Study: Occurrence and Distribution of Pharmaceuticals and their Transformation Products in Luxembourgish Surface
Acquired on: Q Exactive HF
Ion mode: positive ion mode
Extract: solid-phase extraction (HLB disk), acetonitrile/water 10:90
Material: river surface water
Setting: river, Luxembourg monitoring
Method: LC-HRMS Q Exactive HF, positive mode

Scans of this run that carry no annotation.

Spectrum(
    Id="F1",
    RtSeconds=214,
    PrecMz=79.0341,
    peakList=[
    (61.011, 336),
    (62.019, 83),
    (62.990, 34),
    (63.998, 1000)
]
)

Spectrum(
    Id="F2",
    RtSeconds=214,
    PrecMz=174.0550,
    peakList=[
    (86.096, 936),
    (116.966, 75),
    (117.966, 23),
    (130.982, 40),
    (131.953, 41),
    (131.982, 32),
    (145.997, 33),
    (159.013, 66),
    (159.985, 57),
    (160.013, 392),
    (174.055, 1000)
]
)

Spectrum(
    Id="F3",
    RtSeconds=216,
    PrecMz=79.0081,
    peakList=[
    (61.011, 356),
    (62.019, 86),
    (62.990, 35),
    (63.998, 1000)
]
)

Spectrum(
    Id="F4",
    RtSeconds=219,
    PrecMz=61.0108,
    peakList=[
    (61.011, 1000),
    (61.029, 145),
    (61.040, 436),
    (61.065, 106),
    (61.084, 89)
]
)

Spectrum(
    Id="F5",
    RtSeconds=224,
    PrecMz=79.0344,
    peakList=[
    (61.011, 345),
    (62.019, 81),
    (62.990, 37),
    (63.998, 1000)
]
)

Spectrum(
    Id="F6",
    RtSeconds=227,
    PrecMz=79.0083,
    peakList=[
    (61.011, 344),
    (62.019, 83),
    (62.990, 36),
    (63.998, 1000)
]
)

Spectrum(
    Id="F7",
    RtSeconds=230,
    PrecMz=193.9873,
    peakList=[
    (58.065, 621),
    (117.014, 509),
    (124.120, 554),
    (135.044, 654),
    (149.060, 1000),
    (176.108, 767),
    (176.118, 756)
]
)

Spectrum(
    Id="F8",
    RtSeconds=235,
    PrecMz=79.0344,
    peakList=[
    (61.011, 344),
    (62.019, 84),
    (62.990, 38),
    (63.998, 1000)
]
)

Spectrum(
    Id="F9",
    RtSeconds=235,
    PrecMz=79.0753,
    peakList=[
    (61.011, 349),
    (62.019, 87),
    (62.990, 36),
    (63.998, 1000)
]
)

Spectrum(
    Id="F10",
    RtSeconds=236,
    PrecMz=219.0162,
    peakList=[
    (95.049, 66),
    (105.045, 23),
    (116.966, 33),
    (121.101, 24),
    (130.982, 66),
    (141.001, 109),
    (144.998, 288),
    (159.013, 1000),
    (173.029, 43),
    (176.970, 30),
    (192.133, 55),
    (205.001, 42),
    (219.016, 132)
]
)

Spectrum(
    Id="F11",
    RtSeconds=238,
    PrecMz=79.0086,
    peakList=[
    (61.011, 341),
    (62.019, 85),
    (62.990, 35),
    (63.998, 1000)
]
)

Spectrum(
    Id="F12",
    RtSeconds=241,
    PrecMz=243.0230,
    peakList=[
    (180.063, 1000),
    (197.090, 293)
]
)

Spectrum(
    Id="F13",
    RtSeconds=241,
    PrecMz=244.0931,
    peakList=[
    (180.063, 214),
    (181.066, 1000),
    (197.090, 43),
    (198.093, 265)
]
)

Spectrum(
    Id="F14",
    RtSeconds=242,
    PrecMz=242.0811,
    peakList=[
    (180.063, 1000),
    (197.090, 279),
    (214.217, 46)
]
)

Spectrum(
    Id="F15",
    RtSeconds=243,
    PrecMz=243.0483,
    peakList=[
    (180.063, 1000),
    (197.090, 281)
]
)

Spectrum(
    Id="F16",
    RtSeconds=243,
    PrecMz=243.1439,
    peakList=[
    (180.063, 1000),
    (197.090, 280)
]
)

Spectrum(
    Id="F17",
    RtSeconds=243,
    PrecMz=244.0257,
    peakList=[
    (180.063, 208),
    (181.066, 1000),
    (197.090, 44),
    (198.093, 264)
]
)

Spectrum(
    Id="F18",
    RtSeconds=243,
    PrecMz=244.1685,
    peakList=[
    (180.063, 208),
    (181.066, 1000),
    (197.090, 43),
    (198.093, 279)
]
)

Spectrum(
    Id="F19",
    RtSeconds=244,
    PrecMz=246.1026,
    peakList=[
    (180.063, 197),
    (181.067, 1000),
    (182.069, 182),
    (183.071, 579),
    (197.090, 41),
    (198.094, 264),
    (199.096, 42),
    (200.098, 143),
    (246.103, 205)
]
)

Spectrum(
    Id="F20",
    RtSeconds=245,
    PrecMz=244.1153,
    peakList=[
    (180.063, 216),
    (181.066, 1000),
    (197.090, 45),
    (198.093, 285)
]
)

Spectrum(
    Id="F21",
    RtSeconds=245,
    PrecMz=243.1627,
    peakList=[
    (180.063, 1000),
    (197.090, 274)
]
)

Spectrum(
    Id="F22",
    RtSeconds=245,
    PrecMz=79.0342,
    peakList=[
    (61.011, 339),
    (62.019, 84),
    (62.990, 36),
    (63.998, 1000)
]
)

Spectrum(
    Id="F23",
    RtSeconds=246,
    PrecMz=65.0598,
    peakList=[
    (53.002, 1000)
]
)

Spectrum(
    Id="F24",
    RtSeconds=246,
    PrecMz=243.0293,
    peakList=[
    (180.063, 1000),
    (197.090, 270)
]
)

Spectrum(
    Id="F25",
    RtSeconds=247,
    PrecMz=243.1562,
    peakList=[
    (180.063, 1000),
    (197.090, 277)
]
)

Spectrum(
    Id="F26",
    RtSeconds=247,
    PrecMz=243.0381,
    peakList=[
    (180.063, 1000),
    (197.090, 285)
]
)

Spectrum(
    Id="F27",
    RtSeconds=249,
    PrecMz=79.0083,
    peakList=[
    (61.011, 340),
    (62.019, 84),
    (62.990, 33),
    (63.998, 1000)
]
)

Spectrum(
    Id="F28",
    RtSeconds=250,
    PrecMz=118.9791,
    peakList=[
    (72.937, 21),
    (79.054, 25),
    (90.948, 42),
    (91.054, 1000),
    (104.964, 50)
]
)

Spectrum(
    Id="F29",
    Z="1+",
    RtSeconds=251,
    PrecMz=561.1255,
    peakList=[
    (84.081, 100),
    (111.092, 41),
    (159.073, 80),
    (179.079, 148),
    (180.063, 1000),
    (197.090, 527),
    (225.085, 140),
    (229.046, 65),
    (251.012, 45),
    (277.027, 101),
    (279.043, 189),
    (291.043, 194),
    (293.059, 361),
    (309.054, 71),
    (323.033, 266),
    (337.049, 210),
    (341.044, 74),
    (483.094, 44)
]
)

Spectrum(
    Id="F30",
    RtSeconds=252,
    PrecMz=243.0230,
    peakList=[
    (180.063, 1000),
    (197.090, 290)
]
)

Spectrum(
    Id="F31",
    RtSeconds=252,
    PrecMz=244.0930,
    peakList=[
    (180.063, 221),
    (181.066, 1000),
    (197.090, 47),
    (198.093, 289)
]
)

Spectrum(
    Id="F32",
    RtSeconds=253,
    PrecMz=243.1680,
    peakList=[
    (180.063, 1000),
    (197.090, 292)
]
)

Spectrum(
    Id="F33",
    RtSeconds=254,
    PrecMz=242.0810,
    peakList=[
    (74.060, 34),
    (148.970, 36),
    (180.063, 1000),
    (183.175, 35),
    (186.136, 22),
    (197.090, 291),
    (214.131, 34),
    (214.217, 255)
]
)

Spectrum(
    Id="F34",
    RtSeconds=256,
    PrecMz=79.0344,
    peakList=[
    (61.011, 344),
    (62.019, 84),
    (62.990, 35),
    (63.998, 1000)
]
)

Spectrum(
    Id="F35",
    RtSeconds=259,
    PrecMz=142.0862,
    peakList=[
    (55.055, 71),
    (60.045, 86),
    (68.050, 68),
    (69.070, 97),
    (79.054, 156),
    (80.050, 269),
    (81.070, 241),
    (82.065, 99),
    (82.942, 53),
    (83.086, 78),
    (95.049, 79),
    (96.081, 81),
    (97.065, 245),
    (97.101, 99),
    (100.112, 49),
    (124.076, 1000),
    (125.060, 153),
    (142.086, 645)
]
)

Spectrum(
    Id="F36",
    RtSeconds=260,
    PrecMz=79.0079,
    peakList=[
    (61.011, 338),
    (62.019, 84),
    (62.990, 34),
    (63.998, 1000)
]
)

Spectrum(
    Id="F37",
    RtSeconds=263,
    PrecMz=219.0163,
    peakList=[
    (61.011, 27),
    (95.049, 62),
    (116.966, 26),
    (121.101, 20),
    (130.982, 60),
    (135.117, 23),
    (141.001, 126),
    (144.998, 281),
    (159.013, 1000),
    (173.029, 39),
    (205.001, 58),
    (219.017, 131)
]
)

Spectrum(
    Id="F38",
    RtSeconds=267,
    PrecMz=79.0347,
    peakList=[
    (61.011, 336),
    (62.019, 83),
    (62.990, 38),
    (63.998, 1000)
]
)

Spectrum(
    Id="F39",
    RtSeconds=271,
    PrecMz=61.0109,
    peakList=[
    (61.011, 1000),
    (61.029, 165),
    (61.040, 529),
    (61.065, 147),
    (61.084, 82)
]
)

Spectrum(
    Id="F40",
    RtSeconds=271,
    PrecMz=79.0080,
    peakList=[
    (61.011, 340),
    (62.019, 87),
    (62.990, 36),
    (63.998, 1000)
]
)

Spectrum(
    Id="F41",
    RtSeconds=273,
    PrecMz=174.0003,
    peakList=[
    (116.966, 206),
    (117.966, 55),
    (130.982, 115),
    (131.953, 95),
    (131.982, 70),
    (132.081, 45),
    (144.998, 38),
    (145.997, 79),
    (157.997, 46),
    (159.013, 156),
    (159.985, 168),
    (160.014, 1000)
]
)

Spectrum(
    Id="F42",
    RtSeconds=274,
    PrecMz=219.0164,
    peakList=[
    (95.049, 62),
    (116.966, 31),
    (130.982, 67),
    (141.001, 104),
    (144.998, 316),
    (159.013, 1000),
    (173.029, 30),
    (205.001, 46),
    (219.017, 118)
]
)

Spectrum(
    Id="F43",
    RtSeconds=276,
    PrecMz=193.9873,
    peakList=[
    (59.064, 287),
    (72.102, 279),
    (124.076, 306),
    (135.044, 1000),
    (135.969, 300),
    (143.119, 352),
    (149.060, 492),
    (161.993, 338),
    (165.806, 312),
    (165.988, 410),
    (166.086, 609),
    (166.919, 318),
    (176.035, 507),
    (176.071, 850),
    (179.894, 328)
]
)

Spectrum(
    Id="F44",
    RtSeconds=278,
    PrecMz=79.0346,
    peakList=[
    (61.011, 344),
    (62.019, 83),
    (62.990, 36),
    (63.998, 1000)
]
)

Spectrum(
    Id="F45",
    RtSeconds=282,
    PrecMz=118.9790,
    peakList=[
    (56.942, 24),
    (72.937, 43),
    (79.054, 25),
    (90.948, 77),
    (91.054, 1000),
    (104.964, 108),
    (108.959, 23)
]
)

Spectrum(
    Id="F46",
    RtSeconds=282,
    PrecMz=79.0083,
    peakList=[
    (61.011, 340),
    (62.019, 86),
    (62.990, 37),
    (63.998, 1000)
]
)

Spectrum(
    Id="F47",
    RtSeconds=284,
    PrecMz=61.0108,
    peakList=[
    (61.011, 1000),
    (61.029, 178),
    (61.040, 496),
    (61.065, 149),
    (61.084, 94)
]
)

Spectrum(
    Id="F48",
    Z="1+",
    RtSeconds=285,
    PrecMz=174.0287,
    peakList=[
    (116.966, 202),
    (117.966, 55),
    (130.982, 105),
    (131.953, 99),
    (131.982, 78),
    (132.081, 51),
    (144.998, 39),
    (145.997, 79),
    (157.997, 43),
    (159.013, 161),
    (159.985, 164),
    (160.014, 1000),
    (174.029, 30)
]
)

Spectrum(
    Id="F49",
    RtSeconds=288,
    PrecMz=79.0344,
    peakList=[
    (61.011, 356),
    (62.019, 81),
    (62.990, 36),
    (63.998, 1000)
]
)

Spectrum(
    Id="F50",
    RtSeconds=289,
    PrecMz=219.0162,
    peakList=[
    (61.011, 27),
    (95.049, 58),
    (116.966, 22),
    (130.982, 74),
    (141.001, 102),
    (144.998, 298),
    (159.013, 1000),
    (173.029, 33),
    (205.001, 45),
    (219.017, 129)
]
)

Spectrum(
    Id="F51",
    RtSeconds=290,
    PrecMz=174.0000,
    peakList=[
    (116.966, 172),
    (117.966, 58),
    (130.982, 100),
    (131.953, 75),
    (131.982, 81),
    (132.081, 48),
    (144.998, 30),
    (145.997, 81),
    (157.997, 41),
    (159.013, 156),
    (159.985, 130),
    (160.014, 1000)
]
)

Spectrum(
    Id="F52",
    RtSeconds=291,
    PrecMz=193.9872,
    peakList=[
    (58.065, 634),
    (91.054, 591),
    (97.072, 341),
    (127.908, 394),
    (128.084, 339),
    (135.044, 1000),
    (147.970, 344),
    (149.060, 695),
    (166.050, 601),
    (166.086, 524),
    (166.123, 411),
    (176.071, 471),
    (176.108, 811),
    (176.151, 378)
]
)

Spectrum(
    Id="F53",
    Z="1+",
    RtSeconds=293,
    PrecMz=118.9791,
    peakList=[
    (56.942, 31),
    (72.937, 39),
    (79.054, 30),
    (90.948, 72),
    (91.054, 1000),
    (104.963, 110),
    (108.959, 25)
]
)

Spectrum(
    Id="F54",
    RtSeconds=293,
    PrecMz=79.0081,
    peakList=[
    (61.011, 346),
    (62.019, 88),
    (62.990, 36),
    (63.998, 1000)
]
)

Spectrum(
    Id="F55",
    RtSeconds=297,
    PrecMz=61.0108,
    peakList=[
    (61.011, 1000),
    (61.029, 169),
    (61.040, 487),
    (61.065, 109),
    (61.084, 81)
]
)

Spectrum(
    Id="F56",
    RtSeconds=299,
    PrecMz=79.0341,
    peakList=[
    (61.011, 346),
    (62.019, 83),
    (62.990, 36),
    (63.998, 1000)
]
)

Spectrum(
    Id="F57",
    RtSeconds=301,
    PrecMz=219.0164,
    peakList=[
    (61.011, 29),
    (95.049, 54),
    (116.966, 22),
    (130.982, 75),
    (141.001, 105),
    (144.998, 271),
    (159.013, 1000),
    (173.029, 29),
    (176.970, 23),
    (205.001, 42),
    (219.017, 119)
]
)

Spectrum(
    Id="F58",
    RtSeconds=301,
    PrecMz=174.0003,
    peakList=[
    (116.966, 205),
    (117.966, 58),
    (130.982, 110),
    (131.953, 116),
    (131.982, 79),
    (132.081, 49),
    (144.998, 39),
    (145.997, 76),
    (157.997, 49),
    (159.013, 159),
    (159.985, 180),
    (160.014, 1000)
]
)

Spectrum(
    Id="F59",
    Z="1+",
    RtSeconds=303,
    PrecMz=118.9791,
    peakList=[
    (56.943, 34),
    (72.937, 43),
    (90.948, 81),
    (91.054, 1000),
    (102.948, 21),
    (104.964, 102),
    (108.958, 25),
    (117.070, 21)
]
)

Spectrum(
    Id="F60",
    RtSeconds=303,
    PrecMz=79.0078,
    peakList=[
    (61.011, 344),
    (62.019, 84),
    (62.990, 35),
    (63.998, 1000)
]
)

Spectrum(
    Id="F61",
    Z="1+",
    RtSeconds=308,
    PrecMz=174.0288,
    peakList=[
    (116.966, 181),
    (117.966, 53),
    (130.982, 90),
    (131.953, 94),
    (131.982, 89),
    (132.081, 46),
    (144.998, 30),
    (145.997, 70),
    (157.998, 45),
    (159.013, 161),
    (159.985, 164),
    (160.014, 1000),
    (174.030, 27)
]
)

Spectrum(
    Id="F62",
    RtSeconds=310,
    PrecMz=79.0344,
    peakList=[
    (61.011, 350),
    (62.019, 86),
    (62.990, 36),
    (63.998, 1000)
]
)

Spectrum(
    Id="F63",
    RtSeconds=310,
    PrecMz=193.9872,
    peakList=[
    (135.044, 1000),
    (148.076, 486),
    (149.060, 515),
    (151.897, 382),
    (162.071, 339),
    (165.988, 390),
    (166.087, 377),
    (176.071, 371),
    (178.152, 321)
]
)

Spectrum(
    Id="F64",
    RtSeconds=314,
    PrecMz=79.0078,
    peakList=[
    (61.011, 338),
    (62.019, 81),
    (62.990, 36),
    (63.998, 1000)
]
)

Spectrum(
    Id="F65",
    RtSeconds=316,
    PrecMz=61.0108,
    peakList=[
    (61.011, 1000),
    (61.029, 171),
    (61.040, 511),
    (61.065, 143),
    (61.084, 102)
]
)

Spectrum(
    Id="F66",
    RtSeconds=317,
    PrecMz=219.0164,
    peakList=[
    (95.049, 64),
    (116.966, 38),
    (130.982, 75),
    (135.117, 25),
    (141.001, 118),
    (144.998, 291),
    (159.013, 1000),
    (173.030, 32),
    (176.970, 21),
    (205.001, 42),
    (219.017, 127)
]
)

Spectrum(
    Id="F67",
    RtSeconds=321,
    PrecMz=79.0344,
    peakList=[
    (61.011, 352),
    (62.019, 89),
    (62.990, 38),
    (63.998, 1000)
]
)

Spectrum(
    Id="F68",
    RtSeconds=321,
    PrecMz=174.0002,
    peakList=[
    (116.966, 165),
    (117.966, 62),
    (130.982, 89),
    (131.953, 83),
    (131.982, 81),
    (132.081, 53),
    (144.998, 29),
    (145.997, 77),
    (157.997, 52),
    (159.013, 167),
    (159.985, 135),
    (160.014, 1000)
]
)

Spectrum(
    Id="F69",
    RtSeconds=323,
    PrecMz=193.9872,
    peakList=[
    (70.024, 458),
    (135.044, 985),
    (148.076, 516),
    (149.060, 1000),
    (152.071, 472),
    (166.048, 461),
    (166.087, 961),
    (176.071, 730)
]
)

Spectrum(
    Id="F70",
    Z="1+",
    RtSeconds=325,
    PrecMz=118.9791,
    peakList=[
    (56.942, 34),
    (72.937, 39),
    (79.054, 25),
    (90.948, 70),
    (91.054, 1000),
    (104.964, 105),
    (108.958, 22),
    (117.070, 21)
]
)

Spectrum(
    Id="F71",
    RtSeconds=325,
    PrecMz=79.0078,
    peakList=[
    (61.011, 346),
    (62.019, 83),
    (62.990, 39),
    (63.998, 1000)
]
)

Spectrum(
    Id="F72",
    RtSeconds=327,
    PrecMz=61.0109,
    peakList=[
    (61.011, 1000),
    (61.029, 187),
    (61.040, 544),
    (61.065, 155),
    (61.084, 86)
]
)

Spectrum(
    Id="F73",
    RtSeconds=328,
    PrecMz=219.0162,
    peakList=[
    (61.011, 28),
    (86.097, 21),
    (95.049, 51),
    (116.966, 30),
    (130.982, 70),
    (141.001, 103),
    (144.998, 261),
    (159.013, 1000),
    (173.029, 34),
    (176.970, 24),
    (205.001, 40),
    (219.017, 127)
]
)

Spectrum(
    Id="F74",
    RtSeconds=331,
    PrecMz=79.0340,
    peakList=[
    (61.011, 339),
    (62.019, 86),
    (62.990, 35),
    (63.998, 1000)
]
)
